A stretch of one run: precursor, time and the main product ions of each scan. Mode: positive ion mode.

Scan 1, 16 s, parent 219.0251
"84.9577","8" "87.0387","6" "90.0443","7" "101.1137","8" "103.0613","8" "104.0383","9" "104.0688","100" "105.0730","6"
"116.0679","60" "126.0885","11" "127.0370","6" "128.0338","10" "143.9996","5" "145.0594","9" "156.0660","9" "160.0928","7"
"172.0633","8" "172.0998","11" "174.1043","6" "185.0152","6" "190.9890","9" "191.0184","5" "200.0430","9" "201.0771","6"
"202.1098","8" "203.0354","5" "209.0258","19" "219.0231","22"

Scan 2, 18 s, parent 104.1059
"86.0598","4" "87.0428","14" "104.1058","100"

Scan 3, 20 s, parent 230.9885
"115.0697","10" "120.0069","21" "140.9907","12" "142.0483","11" "153.0116","21" "156.9984","10" "166.0844","16" "169.0019","12"
"170.0474","11" "172.0618","13" "175.0366","20" "187.0429","12" "187.0596","14" "188.9754","11" "189.0026","26" "191.0011","23"
"198.0107","22" "209.0488","11" "212.0070","32" "212.0249","35" "213.0842","20" "221.0136","49" "223.0180","14" "229.0425","11"
"229.0879","21" "229.1543","100" "229.1945","11" "230.9865","81"

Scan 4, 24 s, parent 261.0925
"87.0441","3" "102.0474","4" "119.0441","3" "127.0356","6" "136.0739","7" "137.0764","3" "141.0585","3" "154.0271","3"
"167.0115","3" "170.0551","3" "177.0321","3" "182.0763","3" "188.0500","4" "189.0738","3" "197.0275","3" "200.9403","3"
"201.0750","4" "202.9987","3" "213.0909","3" "216.0309","12" "218.0215","3" "218.9585","6" "229.0465","3" "231.9842","3"
"243.0991","10" "253.0320","3" "259.0965","6" "261.0931","100"

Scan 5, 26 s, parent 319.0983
"90.0432","1" "121.0139","1" "132.0995","2" "133.0892","1" "133.1059","1" "137.0585","1" "142.0439","1" "157.0504","1"
"157.0830","1" "169.0605","1" "171.0269","16" "171.0640","1" "174.9674","1" "205.9428","1" "209.0222","2" "212.0145","1"
"217.9854","1" "229.0311","2" "231.2829","1" "236.9862","1" "262.0627","1" "264.0864","1" "267.0498","1" "273.1468","1"
"277.0225","1" "317.1208","4" "317.2084","1" "319.0976","100"

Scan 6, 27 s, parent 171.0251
"84.9589","6" "123.0721","12" "126.0490","7" "141.0289","7" "142.0468","33" "144.0596","6" "144.1189","7" "146.0150","7"
"146.9937","6" "147.9891","12" "148.0094","13" "149.0244","9" "150.0121","12" "162.0123","15" "166.9863","8" "171.0250","100"

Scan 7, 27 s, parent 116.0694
"93.0328","4" "99.0410","5" "116.0683","100"

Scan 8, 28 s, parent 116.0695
"99.0458","4" "114.0303","7" "116.0702","100"

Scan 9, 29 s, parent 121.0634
"78.9820","7" "93.0685","5" "106.0479","8" "111.0011","10" "121.0643","100"

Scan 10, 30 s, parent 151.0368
"95.0306","27" "99.0008","14" "110.0052","18" "119.0130","26" "119.0569","27" "120.9533","13" "120.9959","40" "121.0481","20"
"121.0651","100" "121.9668","20" "122.0197","29" "123.0403","44" "124.0465","12" "126.0035","27" "127.0227","26" "129.0200","17"
"132.9615","22" "134.9855","26" "136.0535","41" "148.0316","37" "151.0369","36"

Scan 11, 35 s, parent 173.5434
"85.0283","3" "87.0458","5" "110.9745","4" "119.1526","5" "127.0401","3" "132.0001","4" "133.0196","6" "137.0287","8"
"141.0384","4" "148.0394","3" "149.9613","5" "150.0134","12" "162.0370","21" "166.9547","3" "170.8886","2" "171.0412","100"
"172.0353","5"

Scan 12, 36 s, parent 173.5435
"87.0438","6" "99.0414","8" "113.9636","5" "115.0067","6" "128.0239","6" "133.0158","7" "134.9945","9" "137.0222","9"
"139.0327","19" "141.0168","7" "142.9928","4" "144.0142","6" "144.8724","5" "148.0351","6" "150.0135","3" "157.0460","7"
"159.9950","6" "161.0167","10" "162.0359","14" "162.9915","4" "169.9732","4" "171.0400","100" "172.0434","7"

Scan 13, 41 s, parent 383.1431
"105.0169","10" "127.0350","9" "130.0667","12" "132.0424","8" "154.0590","8" "157.0747","36" "158.0590","18" "159.0881","11"
"160.0720","11" "161.0560","9" "166.0816","9" "169.0717","9" "177.0535","10" "180.0865","8" "200.0560","9" "200.0771","9"
"200.1072","12" "203.0813","39" "206.0324","8" "221.0851","8" "227.0784","13" "237.9988","8" "245.0898","25" "263.0984","41"
"297.9775","9" "329.1047","10" "347.1257","27" "383.1467","100"

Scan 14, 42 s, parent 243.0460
"87.0431","5" "117.0753","3" "131.0478","10" "148.0322","6" "162.0318","5" "168.9986","4" "169.0945","5" "169.9299","4"
"171.9248","7" "173.0628","3" "177.0562","6" "182.9394","4" "194.0461","3" "198.0709","6" "206.9150","3" "207.0779","4"
"208.0610","3" "210.0197","3" "216.9532","5" "224.9733","7" "225.0460","3" "225.0830","2" "229.0814","2" "235.1441","4"
"241.1522","7" "243.0476","100"

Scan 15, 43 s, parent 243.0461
"81.0672","8" "131.0467","3" "132.9516","6" "159.0421","16" "161.0156","7" "174.9862","5" "177.0550","9" "184.0545","12"
"188.0520","4" "189.0591","10" "189.0889","11" "196.0990","7" "196.9115","5" "197.0864","7" "199.0199","9" "205.0715","11"
"207.0558","6" "210.0077","6" "213.0474","9" "213.0850","8" "220.0610","7" "228.0212","4" "228.0876","6" "231.9859","8"
"232.9881","6" "239.9802","4" "243.0444","100"

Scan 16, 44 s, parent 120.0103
"96.9936","15" "115.0063","8" "120.0101","100"

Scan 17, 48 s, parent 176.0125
"85.0271","14" "96.9929","10" "97.0097","10" "107.9923","11" "115.0361","11" "119.0828","9" "125.0028","38" "127.0343","11"
"129.0547","11" "131.0321","8" "132.0023","12" "133.9792","8" "142.9777","11" "143.0121","11" "145.0346","23" "150.0117","18"
"151.0351","10" "155.0195","9" "156.9559","27" "156.9981","10" "158.0028","100" "158.8503","8" "159.9664","11" "168.0303","10"
"169.0168","11" "172.9702","20" "173.0066","9" "176.0120","80"

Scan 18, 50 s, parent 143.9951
"84.9593","100" "102.9663","36" "113.9822","26" "114.9699","23" "115.9595","34" "127.0760","36" "131.0244","51" "143.9974","38"

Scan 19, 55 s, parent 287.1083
"123.0430","7" "140.9588","7" "145.0229","5" "150.0433","5" "151.0749","6" "165.0527","10" "184.0479","7" "184.0650","8"
"199.1408","8" "199.9851","6" "202.0244","6" "203.1027","6" "208.8841","5" "216.9267","5" "223.0431","11" "242.0949","8"
"251.0482","6" "258.9312","7" "263.9081","8" "263.9502","8" "264.9153","7" "266.0520","6" "267.0223","7" "275.0591","9"
"275.9237","9" "277.0567","12" "281.9103","14" "287.1096","100"

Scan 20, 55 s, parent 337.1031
"93.0344","8" "107.0513","9" "114.0544","12" "124.0758","11" "127.0382","14" "137.0251","8" "159.0826","7" "177.0062","11"
"178.0845","8" "220.0844","10" "228.0615","13" "234.9754","10" "237.0265","12" "255.0103","7" "261.0491","8" "270.9710","10"
"281.0803","10" "282.0055","8" "290.9651","11" "294.9115","14" "303.0837","8" "305.1201","7" "314.3587","11" "315.0529","11"
"327.1175","11" "335.0361","9" "335.1266","10" "337.1064","100"

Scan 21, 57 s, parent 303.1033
"145.0522","4" "149.0104","4" "155.0637","4" "156.0643","4" "182.0589","4" "182.1013","5" "184.0533","4" "185.0418","3"
"185.1258","4" "210.0869","3" "224.9292","4" "231.0509","4" "235.0545","4" "243.1192","4" "259.0974","20" "260.1065","4"
"263.0332","4" "263.9025","4" "271.9683","4" "274.0669","4" "276.9369","3" "280.9320","3" "281.0404","7" "297.9751","4"
"301.0302","4" "301.1235","17" "301.1843","4" "303.1023","100"

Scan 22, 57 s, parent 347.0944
"101.0592","6" "110.9763","6" "121.0294","13" "145.0311","5" "149.0610","7" "167.0670","6" "185.1640","5" "186.1094","5"
"204.0458","8" "232.0465","7" "274.0125","6" "275.1796","5" "277.0504","6" "283.8902","5" "285.0099","5" "285.0888","5"
"294.9073","6" "299.0473","5" "303.1031","18" "317.0460","6" "319.0035","6" "322.0699","5" "328.0843","5" "337.0934","6"
"345.0618","8" "345.1215","7" "345.2351","8" "347.0963","100"

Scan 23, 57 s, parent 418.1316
"88.9895","11" "127.0336","11" "166.0905","11" "170.0855","20" "177.0542","27" "195.0653","24" "224.9838","10" "231.1848","12"
"245.0996","10" "248.0307","10" "252.9719","10" "258.0472","12" "262.1077","12" "288.0007","10" "293.7522","11" "298.1007","12"
"299.0743","10" "314.9924","13" "349.9662","11" "368.0866","12" "373.8182","11" "377.0835","11" "381.8613","12" "389.9135","10"
"395.0522","12" "415.8800","11" "416.2095","16" "418.1357","100"

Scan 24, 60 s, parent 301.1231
"98.9737","3" "142.0868","2" "148.0406","2" "151.0688","3" "158.9949","3" "167.0775","4" "173.0931","2" "175.0356","4"
"177.0555","3" "177.0816","3" "185.0609","2" "203.0285","2" "213.1136","2" "231.1019","2" "233.0248","4" "241.0391","3"
"242.0526","2" "248.9248","2" "255.0938","2" "259.0986","6" "265.0773","2" "272.0380","3" "280.0384","4" "281.0120","3"
"284.0694","2" "286.7580","3" "299.0905","3" "301.1240","100"

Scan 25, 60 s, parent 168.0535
"84.9365","12" "84.9582","100" "120.9817","9" "125.9865","31" "138.0496","7" "139.0589","13" "143.9969","31" "150.0929","10"
"151.0434","5" "161.9863","11" "162.0086","24"

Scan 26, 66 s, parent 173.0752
"80.9930","2" "84.9598","2" "88.0701","3" "119.0554","2" "121.0549","3" "127.0696","100" "128.0762","2" "131.0022","2"
"133.0850","2" "143.9905","2" "148.0141","1" "150.0102","3" "150.0420","3" "150.0716","65" "151.0393","2" "161.0176","2"
"161.0497","2" "162.0058","1" "165.0710","4" "166.0767","2" "167.0789","3" "168.0230","2" "169.0628","2" "170.0484","3"
"171.0813","3" "173.0777","2"

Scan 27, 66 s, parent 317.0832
"83.0488","9" "85.0259","8" "105.0325","70" "122.0324","25" "127.0396","10" "137.0242","21" "145.0566","8" "149.0600","53"
"150.0557","11" "153.0548","19" "155.0310","14" "180.9476","9" "183.0939","8" "195.0618","34" "196.0721","9" "197.0779","9"
"203.0485","9" "216.0809","8" "217.1181","10" "229.0574","10" "230.0909","12" "233.0226","37" "236.9971","9" "276.0402","9"
"292.9913","10" "315.0335","25" "315.0688","100" "317.0794","59"

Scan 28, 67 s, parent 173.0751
"107.0586","3" "112.9533","5" "121.0533","3" "122.0182","6" "127.0703","100" "130.0137","3" "131.9519","5" "133.9239","2"
"136.0741","5" "144.1024","3" "150.0152","4" "150.0726","37" "159.8597","6" "165.0697","11" "167.0889","7" "168.0863","4"
"170.0493","5"

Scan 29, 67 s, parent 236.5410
"88.0370","16" "105.0318","100" "120.0799","10" "136.9668","12" "140.9865","11" "147.0490","25" "148.0297","13" "150.9881","10"
"152.9884","9" "158.9919","22" "170.0105","21" "176.1047","11" "177.0354","19" "188.0418","10" "193.0389","11" "198.9426","11"
"211.0045","12" "211.0543","14" "216.0251","19" "216.9398","10" "216.9840","15" "217.0671","10" "218.0423","9" "225.0083","10"
"225.0367","21" "229.0828","15" "233.1210","12" "234.9528","35"

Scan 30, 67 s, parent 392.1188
"83.0399","4" "86.0950","6" "98.9710","5" "105.0345","5" "127.0378","100" "128.0442","5" "143.0302","12" "145.0478","10"
"151.0479","5" "160.9916","6" "164.0398","4" "169.0491","8" "177.0053","6" "177.0851","7" "179.0022","5" "187.1479","6"
"231.0446","6" "257.0318","9" "297.0328","5" "304.9765","4" "323.0653","5" "347.1304","26" "353.0252","4" "357.0710","5"
"365.0760","5" "371.0243","12" "375.0836","17" "392.1184","16"

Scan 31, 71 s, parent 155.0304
"97.0595","4" "108.0509","3" "132.0098","6" "137.0250","4" "137.9900","6" "139.0656","8" "142.0322","6" "142.9858","4"
"146.0269","5" "152.0059","8" "155.0300","100"

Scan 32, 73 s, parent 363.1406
"85.0279","9" "86.0338","23" "136.0746","6" "137.0181","7" "150.0521","11" "178.0467","6" "181.0813","8" "197.0361","6"
"203.1316","6" "206.0265","7" "227.0449","6" "232.1079","8" "242.0276","9" "260.1072","31" "261.1050","8" "276.0966","7"
"278.1107","88" "279.1130","6" "298.0784","6" "304.0940","39" "305.0686","11" "305.0945","14" "317.1235","26" "318.1036","10"
"325.0498","7" "335.0947","10" "361.1081","83" "363.1403","100"

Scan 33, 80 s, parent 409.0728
"83.0475","16" "84.0487","7" "85.0261","10" "105.0321","10" "127.0397","4" "145.0268","10" "145.0502","5" "149.0555","5"
"161.0830","6" "177.0546","34" "178.0580","10" "188.0843","5" "189.0204","6" "199.0336","20" "200.0407","7" "205.1101","5"
"215.0173","5" "232.9892","8" "233.0249","42" "245.0992","28" "246.1002","13" "272.1138","4" "280.0752","5" "340.9945","4"
"391.1443","6" "407.0712","7" "407.1509","6" "409.0752","100"

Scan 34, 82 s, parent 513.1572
"119.0481","3" "127.0364","3" "131.0171","3" "147.0425","13" "148.0481","4" "160.9710","3" "183.1510","3" "184.0571","6"
"211.1444","3" "217.0052","3" "253.0313","4" "285.0161","3" "305.0891","3" "307.0666","3" "312.1058","3" "313.1223","4"
"334.0215","3" "339.1574","3" "350.0804","3" "357.0624","3" "359.0633","3" "423.9407","3" "429.1289","3" "510.1500","12"
"510.2191","4" "510.6506","3" "511.1683","9" "513.1594","100"

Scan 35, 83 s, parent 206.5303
"85.0289","12" "98.9735","7" "103.0737","14" "105.0335","76" "116.9854","17" "127.0321","8" "132.0452","22" "140.0831","8"
"142.0653","17" "150.9907","10" "156.9777","29" "159.9982","10" "160.0394","7" "160.0742","10" "161.0978","13" "174.9879","8"
"177.0503","9" "177.9956","10" "178.0482","100" "179.0522","33" "184.9592","19" "187.0068","6" "188.0676","7" "189.0672","10"
"189.1285","20" "193.0051","7" "196.0383","8" "196.9988","26"

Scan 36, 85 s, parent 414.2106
"109.0247","10" "110.0751","7" "121.0632","38" "130.0699","8" "136.0598","61" "137.0645","15" "138.0673","8" "145.0467","7"
"147.0391","7" "149.0581","9" "152.1078","25" "153.0604","7" "154.0519","7" "174.0760","41" "175.0586","7" "177.0520","38"
"187.0582","7" "205.1218","10" "207.0619","7" "219.0145","7" "250.0796","7" "308.2305","9" "377.1405","7" "396.2028","8"
"412.0532","7" "412.0945","42" "412.1457","48" "414.2076","100"

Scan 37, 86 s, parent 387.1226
"99.0478","2" "111.0808","2" "117.0293","3" "124.0753","2" "145.0269","28" "148.0433","2" "149.0583","6" "165.0560","4"
"177.0220","5" "177.0528","100" "178.0513","6" "179.0552","4" "189.0413","4" "192.0812","2" "207.0192","2" "207.0556","4"
"228.1187","2" "246.0583","2" "249.0772","2" "283.0591","3" "287.0376","3" "289.0488","7" "306.0581","2" "343.1354","7"
"344.1442","2" "369.1255","2" "385.1485","8" "387.1266","83"

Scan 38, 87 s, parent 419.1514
"87.0526","2" "107.0461","4" "127.0420","3" "141.0194","3" "145.0495","6" "146.0537","2" "155.0353","2" "163.0615","2"
"177.0525","14" "178.0563","4" "185.0938","3" "209.0797","7" "221.1114","3" "227.0886","24" "231.0482","3" "234.9853","2"
"239.1301","2" "240.1218","2" "241.1351","3" "249.0761","2" "261.1112","3" "285.0907","3" "385.0822","3" "385.1155","3"
"402.1386","3" "417.1417","3" "417.1566","4" "419.1506","100"

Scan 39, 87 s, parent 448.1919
"126.0631","4" "136.0387","5" "145.0236","8" "147.0412","4" "152.1075","6" "154.0503","7" "167.0676","4" "177.0538","31"
"178.0548","3" "180.0536","3" "245.0781","5" "257.1000","3" "259.1167","36" "260.1119","10" "269.0567","4" "284.1164","7"
"288.0573","5" "302.1242","10" "406.1720","8" "407.1655","4" "409.0730","14" "410.0663","4" "411.4390","4" "412.4473","4"
"415.1522","3" "434.0326","4" "446.1664","9" "448.1910","100"

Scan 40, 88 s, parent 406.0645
"117.0298","4" "127.0386","4" "133.1030","2" "138.0199","2" "145.0280","17" "149.0574","3" "163.0587","5" "168.9124","1"
"171.0697","2" "177.0536","100" "178.0538","7" "199.0360","5" "210.0846","2" "228.0909","2" "229.0978","3" "233.0266","8"
"234.9918","2" "243.1683","2" "244.0505","2" "266.9975","2" "281.0163","1" "287.0482","4" "307.1042","4" "319.0531","2"
"320.0636","3" "329.0574","2" "395.0930","2" "404.1672","2"

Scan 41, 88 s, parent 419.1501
"107.0463","21" "117.0327","9" "125.0583","13" "127.0345","14" "133.0676","8" "139.0750","14" "143.0617","10" "158.9929","12"
"165.0515","9" "171.0651","25" "175.1115","11" "177.0553","45" "177.1269","9" "203.1039","13" "209.0845","14" "221.1141","16"
"227.0920","49" "228.0976","18" "239.1237","33" "257.1115","8" "257.1412","17" "321.0882","8" "373.1400","9" "375.0859","9"
"417.0797","11" "417.1321","20" "417.1692","18" "419.1508","100"

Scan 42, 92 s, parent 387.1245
"105.0436","1" "117.0335","2" "135.0648","1" "144.1029","1" "145.0281","10" "145.1053","1" "150.0640","1" "161.0103","1"
"177.0537","86" "178.0555","10" "207.0623","1" "207.1111","1" "207.1410","2" "217.0426","1" "225.0934","1" "225.1485","2"
"259.1309","1" "301.1252","4" "343.1371","11" "344.1488","2" "369.0816","2" "385.0087","1" "385.1547","2" "385.2431","4"
"387.1260","100"

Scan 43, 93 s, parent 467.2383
"83.0489","2" "85.0261","5" "97.0285","2" "127.0380","3" "147.1152","2" "151.0366","2" "160.0764","9" "163.0380","20"
"177.0565","2" "178.0857","4" "179.0403","2" "183.0989","2" "187.0540","2" "193.1372","2" "205.1317","6" "220.0995","3"
"222.0153","2" "245.1022","3" "269.0701","2" "269.1698","2" "309.0213","2" "325.0911","4" "407.1299","2" "420.1737","2"
"425.0419","2" "465.1613","2" "465.2291","4" "467.2379","100"

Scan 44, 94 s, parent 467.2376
"85.0656","16" "105.0326","12" "115.0349","12" "119.0941","14" "142.0614","14" "148.0746","18" "148.0901","12" "152.0637","16"
"159.0241","13" "160.0727","83" "163.0324","13" "176.0686","14" "190.0922","12" "191.1190","17" "202.0835","22" "221.1227","15"
"232.1044","12" "267.1965","11" "278.0962","12" "308.1167","17" "310.1279","19" "314.0587","21" "328.0947","17" "328.1252","12"
"341.0643","19" "465.1235","12" "465.2084","20" "467.2354","100"

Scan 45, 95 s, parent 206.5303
"95.0500","14" "98.9733","14" "105.0322","100" "105.0697","16" "106.0353","11" "110.9732","13" "117.0660","9" "132.9779","5"
"135.0003","11" "147.0812","18" "149.0517","7" "153.1291","9" "160.0444","11" "161.0102","12" "174.9872","22" "175.0415","14"
"175.0717","9" "178.0507","10" "188.0701","12" "190.9835","11" "195.0819","33"

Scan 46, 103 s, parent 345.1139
"95.0497","3" "106.1094","3" "127.0421","3" "127.0834","3" "137.0598","7" "147.0291","4" "157.0884","3" "161.1293","3"
"163.0757","7" "163.1110","8" "174.0992","6" "177.0550","6" "197.1117","4" "206.0205","3" "228.0645","4" "265.0320","3"
"275.0479","4" "278.6942","4" "282.9356","3" "282.9769","3" "283.1096","3" "301.1202","9" "301.1686","3" "302.1677","4"
"326.0642","5" "343.1370","3" "343.1734","5" "345.1138","100"

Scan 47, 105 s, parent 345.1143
"103.0366","6" "109.1031","5" "127.0348","11" "134.0939","5" "137.0609","9" "145.0455","4" "147.0449","5" "147.1134","7"
"163.0721","5" "163.1108","21" "164.1167","4" "172.0868","5" "173.0975","5" "175.0381","5" "181.1163","11" "183.1025","7"
"189.0402","6" "203.0584","8" "211.1186","8" "219.0822","6" "227.1240","7" "273.1029","7" "280.0389","6" "327.1248","7"
"330.1423","5" "343.0984","5" "343.1744","8" "345.1146","100"

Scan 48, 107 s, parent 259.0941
"78.0382","5" "86.0954","5" "105.0719","5" "121.8578","5" "129.1057","5" "173.0166","5" "177.0513","6" "186.0498","5"
"189.0560","7" "191.0190","7" "200.1654","4" "206.0556","4" "212.9211","4" "213.0543","6" "215.0324","7" "216.0410","5"
"217.0505","8" "218.0948","4" "221.0521","4" "225.0920","5" "228.0878","5" "229.0479","12" "237.0703","5" "242.0801","7"
"243.0315","4" "244.0736","5" "252.9468","6" "259.0967","100"

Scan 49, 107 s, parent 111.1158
"87.0036","12" "96.0085","6" "96.8595","3" "106.0012","6" "111.1158","100"

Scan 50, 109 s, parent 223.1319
"79.0526","12" "81.0687","23" "85.0276","22" "93.0711","9" "97.0490","10" "97.0660","10" "105.0682","13" "109.0665","15"
"109.0994","20" "113.0213","24" "119.0854","21" "121.0628","15" "121.1016","12" "123.1142","16" "135.0798","12" "137.0993","20"
"145.0645","13" "149.0580","100" "150.0657","18" "151.0719","12" "159.1151","74" "163.0707","9" "163.1073","21" "167.0691","68"
"187.1135","14" "205.1201","61" "207.1421","12" "223.1335","65"

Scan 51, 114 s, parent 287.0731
"114.0578","6" "119.0849","6" "129.9711","8" "130.0495","12" "134.0556","8" "136.0251","11" "141.0685","11" "165.1272","8"
"173.0156","6" "194.1217","7" "200.0662","6" "207.0633","7" "209.0748","7" "212.0884","11" "219.0634","7" "231.0913","6"
"240.1684","8" "243.1401","8" "244.9385","12" "245.0592","10" "253.3141","8" "259.0806","6" "262.9370","10" "267.0969","6"
"269.1240","11" "275.0132","8" "278.0578","10" "287.0739","100"

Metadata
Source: Citrus sinensis
Instrument: maXis 4G
Preparation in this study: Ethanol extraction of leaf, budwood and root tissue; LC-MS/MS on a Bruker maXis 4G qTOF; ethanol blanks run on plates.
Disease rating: 3.5
Genotype: rootstock Sour Orange
Health: Sick
Setting: orchard grove
Extract: ethanol
Strain: Parson Brown scion
Material: Roots
Title: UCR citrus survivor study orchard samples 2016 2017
